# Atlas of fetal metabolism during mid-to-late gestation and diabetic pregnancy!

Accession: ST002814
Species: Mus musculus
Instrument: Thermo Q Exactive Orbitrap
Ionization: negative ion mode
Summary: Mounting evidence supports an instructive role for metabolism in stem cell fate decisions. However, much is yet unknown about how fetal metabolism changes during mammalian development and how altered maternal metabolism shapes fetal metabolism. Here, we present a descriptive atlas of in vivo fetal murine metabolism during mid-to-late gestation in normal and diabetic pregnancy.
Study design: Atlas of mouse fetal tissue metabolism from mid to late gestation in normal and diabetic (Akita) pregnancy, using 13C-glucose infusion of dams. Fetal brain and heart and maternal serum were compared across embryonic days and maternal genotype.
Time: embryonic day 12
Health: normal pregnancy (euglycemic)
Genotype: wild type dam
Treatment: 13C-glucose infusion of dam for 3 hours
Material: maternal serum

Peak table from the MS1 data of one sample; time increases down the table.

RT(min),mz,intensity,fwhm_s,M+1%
8.01,743.0468,5.6e4,19,-
8.01,335.0337,4.6e4,19,-
8.01,366.9846,4.5e4,25,-
8.01,665.0687,3.8e4,16,-
8.01,678.0383,3.8e4,16,-
8.01,117.0540,3.5e4,45,-
8.01,513.0219,3.3e4,13,-
8.01,157.0602,2.6e4,39,-
8.06,504.1240,2.6e5,16,31
8.06,74.0232,8.0e4,29,-
8.06,977.9261,6.0e4,22,127
8.06,456.0533,4.8e4,16,-
8.06,545.5637,3.9e4,20,107
8.06,409.1722,3.9e4,19,-
8.06,468.0091,3.8e4,16,-
8.06,249.1485,2.5e4,157,-
8.06,134.0456,2.2e4,93,-
8.11,252.0173,1.1e5,20,-
8.11,818.8506,1.1e5,23,77
8.11,341.9979,9.8e4,16,-
8.11,683.0313,9.1e4,16,-
8.11,115.0019,7.1e4,16,-
8.11,166.0277,6.1e4,16,-
8.11,685.0288,4.3e4,13,-
8.11,177.0972,3.7e4,16,-
8.11,382.0990,3.6e4,13,-
8.11,408.9216,3.5e4,16,-
8.11,94.9913,3.5e4,43,-
8.11,246.0608,2.8e4,20,-
8.11,166.0498,2.4e4,16,-
8.11,114.0181,2.0e4,16,-
8.16,160.0599,2.9e5,19,-
8.16,315.0401,2.8e5,19,13
8.16,196.0689,1.4e5,16,-
8.16,177.0390,9.0e4,30,-
8.16,349.1827,8.9e4,13,-
8.16,242.9958,6.1e4,26,-
8.16,215.0314,5.9e4,16,-
8.16,300.0477,5.2e4,19,-
8.16,186.0390,3.1e4,13,-
